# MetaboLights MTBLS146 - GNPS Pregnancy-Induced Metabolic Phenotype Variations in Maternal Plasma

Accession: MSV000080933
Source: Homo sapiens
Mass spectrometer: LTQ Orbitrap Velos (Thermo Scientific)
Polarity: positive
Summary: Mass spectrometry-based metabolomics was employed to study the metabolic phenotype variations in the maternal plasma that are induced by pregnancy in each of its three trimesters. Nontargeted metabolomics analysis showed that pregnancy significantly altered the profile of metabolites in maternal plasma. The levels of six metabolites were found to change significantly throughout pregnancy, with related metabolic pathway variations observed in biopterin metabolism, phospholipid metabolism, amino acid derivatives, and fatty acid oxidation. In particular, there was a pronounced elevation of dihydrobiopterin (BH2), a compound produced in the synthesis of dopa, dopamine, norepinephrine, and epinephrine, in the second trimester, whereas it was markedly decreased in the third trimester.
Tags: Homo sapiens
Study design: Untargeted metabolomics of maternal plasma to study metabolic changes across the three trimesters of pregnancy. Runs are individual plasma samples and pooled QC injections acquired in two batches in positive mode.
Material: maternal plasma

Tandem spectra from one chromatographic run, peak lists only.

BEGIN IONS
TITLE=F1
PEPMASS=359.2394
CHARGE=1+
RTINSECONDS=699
299.0921 100
341.3235 75
327.1557 44
185.1379 24
313.3441 22
315.2432 14
343.2984 11
303.2056 11
323.3819 10
331.3051 7
167.0691 6
209.1327 6
297.3127 6
285.2976 5
END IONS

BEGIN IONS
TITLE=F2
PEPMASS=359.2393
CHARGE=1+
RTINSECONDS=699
299.1072 100
341.3506 78
327.2355 38
185.1565 21
313.3398 21
315.3919 13
303.2830 7
345.3825 7
297.2371 6
285.1407 5
295.3227 4
342.3230 4
344.2429 4
309.2586 4
END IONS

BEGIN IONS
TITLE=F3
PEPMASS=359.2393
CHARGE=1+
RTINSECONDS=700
299.0952 100
341.3291 50
327.2818 40
185.1607 25
313.2771 13
303.2531 12
315.3423 12
323.3228 12
309.3549 5
331.2586 5
300.3386 5
350.4024 4
301.3298 4
285.0368 4
END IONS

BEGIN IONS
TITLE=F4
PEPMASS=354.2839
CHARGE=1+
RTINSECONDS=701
103.1136 100
175.0978 82
337.2990 19
335.3403 2
163.1419 2
322.2973 1
119.0680 1
END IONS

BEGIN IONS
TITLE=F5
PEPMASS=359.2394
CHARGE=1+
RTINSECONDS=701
299.0814 100
341.3208 43
327.2922 24
313.3559 15
315.2840 14
303.2682 11
285.0674 9
343.2668 7
323.3611 6
167.2127 5
199.1356 5
329.3294 5
345.1992 4
261.2376 4
END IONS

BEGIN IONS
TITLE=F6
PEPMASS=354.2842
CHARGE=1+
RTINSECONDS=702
103.0826 100
175.0848 81
337.2968 19
119.0335 1
308.3729 1
163.1127 1
335.2694 1
322.2234 1
END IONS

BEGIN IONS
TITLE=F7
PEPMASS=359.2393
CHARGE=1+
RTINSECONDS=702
299.0416 100
341.3658 42
327.3317 37
185.1315 20
315.3248 15
313.2268 10
303.2061 9
329.0482 7
297.2709 6
323.3884 6
300.0266 5
316.3571 5
285.1619 4
208.9945 4
END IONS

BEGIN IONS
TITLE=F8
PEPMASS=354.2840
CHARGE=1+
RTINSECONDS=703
103.1218 100
175.1024 77
337.3339 19
322.2993 2
335.2517 2
163.1600 1
308.1559 1
END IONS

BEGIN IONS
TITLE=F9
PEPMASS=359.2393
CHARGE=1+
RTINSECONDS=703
299.2069 100
341.3678 35
327.3026 17
185.2239 13
313.3044 9
315.3266 7
314.2408 5
323.3869 5
342.4180 5
317.0135 5
285.2503 5
303.2896 5
301.3300 4
329.2070 4
END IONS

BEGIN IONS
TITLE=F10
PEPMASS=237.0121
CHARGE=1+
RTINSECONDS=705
207.0465 100
192.9880 64
209.0354 49
204.9830 48
208.1272 12
179.0689 11
223.1672 7
180.1073 6
177.0336 5
221.0719 4
219.1930 4
193.9806 3
191.1415 3
195.1402 3
END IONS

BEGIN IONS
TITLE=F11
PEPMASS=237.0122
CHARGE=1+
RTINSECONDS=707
207.0559 100
193.0304 68
209.0203 56
204.9513 44
179.0664 11
223.0388 9
208.1128 7
180.1128 6
176.9977 6
219.1374 6
221.1749 4
194.0591 4
195.1147 4
181.1014 3
END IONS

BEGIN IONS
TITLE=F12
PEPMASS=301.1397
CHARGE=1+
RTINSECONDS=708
245.1690 100
283.3364 62
269.1654 23
255.2384 22
257.1786 21
171.1192 14
272.2258 12
273.2310 11
227.2746 10
241.2395 9
189.1320 8
161.1436 6
270.2771 6
258.2897 6
END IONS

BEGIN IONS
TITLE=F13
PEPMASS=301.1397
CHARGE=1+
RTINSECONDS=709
245.1018 100
283.2692 75
269.1180 20
255.2136 20
171.0232 15
257.1838 15
241.2615 12
273.3307 12
227.2832 10
256.2174 10
271.2026 8
217.2311 8
189.1174 8
258.2780 8
END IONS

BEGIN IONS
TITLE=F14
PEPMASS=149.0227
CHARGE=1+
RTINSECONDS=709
117.0060 100
121.0175 98
93.1311 29
118.9526 28
107.1066 19
131.0987 10
121.9900 10
81.0612 6
105.0773 5
127.0139 5
85.0216 5
129.0664 3
145.0409 2
79.1052 2
END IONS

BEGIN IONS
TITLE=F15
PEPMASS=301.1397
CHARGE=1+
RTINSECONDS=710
245.1275 100
283.2302 58
269.1765 28
257.1212 15
256.1872 14
241.2767 13
171.0076 12
272.2610 11
255.2251 11
273.1369 6
189.1346 6
271.2436 6
217.1601 5
259.2512 5
END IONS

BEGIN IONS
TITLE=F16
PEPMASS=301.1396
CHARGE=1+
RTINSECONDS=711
245.1152 100
283.2335 61
268.9796 32
257.1847 27
255.1733 15
170.9240 13
241.2592 10
173.2105 9
256.2729 9
273.2153 9
227.2483 8
189.1028 7
265.2574 7
284.2893 6
END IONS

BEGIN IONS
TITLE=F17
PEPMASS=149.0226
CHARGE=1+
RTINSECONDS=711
121.1275 100
117.0138 91
118.9886 31
93.1300 21
131.0747 10
122.0482 6
85.0253 6
134.0687 4
133.1145 3
129.0072 3
120.1158 2
145.0214 2
132.1347 2
89.0658 2
END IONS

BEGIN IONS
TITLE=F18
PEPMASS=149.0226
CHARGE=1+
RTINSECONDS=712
117.0196 100
121.0299 77
118.9769 32
93.0941 14
131.1425 10
129.0896 5
85.0618 5
132.1677 4
105.0845 4
120.1042 3
144.9561 3
58.0422 2
122.1243 2
101.1182 2
END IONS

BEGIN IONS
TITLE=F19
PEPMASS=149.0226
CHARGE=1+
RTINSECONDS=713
116.9911 100
121.0416 74
119.0564 29
131.1440 7
121.9214 6
85.0590 4
133.1276 4
106.1327 3
128.9511 3
130.0018 2
144.9163 2
135.0829 1
END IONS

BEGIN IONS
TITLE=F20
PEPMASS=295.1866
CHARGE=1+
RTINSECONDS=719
232.9357 100
183.1187 75
277.3487 72
265.2249 21
267.2963 10
251.2375 9
264.2046 9
237.2449 7
223.1234 5
252.2214 5
238.2553 5
239.2924 5
219.0391 4
221.2322 4
END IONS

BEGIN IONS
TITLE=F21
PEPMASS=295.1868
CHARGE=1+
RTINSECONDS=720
183.0431 100
232.9239 93
277.2594 72
263.2271 28
265.0635 16
267.3222 11
251.1726 11
264.1823 8
249.2079 7
222.9974 6
262.2740 5
279.2041 5
280.3103 5
259.2056 4
END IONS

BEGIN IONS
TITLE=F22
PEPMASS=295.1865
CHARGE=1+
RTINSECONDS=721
183.0284 100
232.8794 93
277.2618 40
263.2668 13
265.0540 10
264.2724 6
253.1848 5
219.0459 5
252.2442 5
238.2475 5
251.2717 4
266.0789 4
267.2607 3
223.1381 3
END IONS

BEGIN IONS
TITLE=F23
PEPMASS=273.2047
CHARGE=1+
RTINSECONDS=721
161.0419 100
143.0300 79
241.2068 20
129.0728 7
111.1463 5
255.3199 4
229.1602 3
227.1590 3
243.1185 2
230.2180 2
228.1770 2
245.1620 2
215.1662 2
231.1858 1
END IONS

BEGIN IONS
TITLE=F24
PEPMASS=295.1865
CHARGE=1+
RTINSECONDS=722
183.0899 100
232.9075 49
277.3013 40
263.2238 19
265.1775 12
251.1064 6
252.2242 5
249.2216 4
253.2965 3
264.1800 3
267.2609 3
171.2150 3
233.9463 2
238.2944 2
END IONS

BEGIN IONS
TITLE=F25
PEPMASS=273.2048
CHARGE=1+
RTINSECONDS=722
161.0634 100
143.0783 82
241.1618 15
129.0379 6
111.0966 4
255.2491 3
228.1139 2
245.1747 2
215.2308 2
227.1500 2
243.1234 2
230.1721 1
231.1645 1
217.2519 1
END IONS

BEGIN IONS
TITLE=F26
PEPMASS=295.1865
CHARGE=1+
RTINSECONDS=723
183.0818 100
232.8972 53
277.3480 29
263.2477 21
233.8319 6
251.1750 6
265.1549 6
237.1994 5
286.6824 4
267.2769 4
264.1807 3
238.2271 3
163.0714 3
278.3459 3
END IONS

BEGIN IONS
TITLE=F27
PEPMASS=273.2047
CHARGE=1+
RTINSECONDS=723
161.0753 100
143.0911 79
241.2083 19
129.0904 6
111.0508 4
255.2842 2
230.1495 2
243.1864 2
217.1381 1
231.2393 1
175.2007 1
229.2320 1
END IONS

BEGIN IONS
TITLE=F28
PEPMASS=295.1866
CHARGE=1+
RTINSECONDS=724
183.0792 100
232.8773 79
277.2671 44
263.2787 17
265.2110 9
264.2021 7
251.1268 6
280.1931 5
218.9411 4
252.1608 4
267.2713 4
233.8667 4
235.2371 3
201.1564 2
END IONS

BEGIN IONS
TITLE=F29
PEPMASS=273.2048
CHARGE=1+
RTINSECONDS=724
161.0847 100
143.0780 68
241.2038 12
129.0602 7
111.0741 4
229.2048 3
215.2483 2
228.1514 2
245.1949 2
230.1599 1
227.1533 1
243.1031 1
END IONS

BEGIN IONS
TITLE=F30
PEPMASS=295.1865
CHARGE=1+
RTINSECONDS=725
232.9267 100
183.0557 90
277.2493 37
263.2287 20
264.8529 18
233.9670 9
251.2926 6
149.1761 4
253.2277 4
239.2596 3
165.1494 3
267.2638 3
241.2941 3
207.1529 2
END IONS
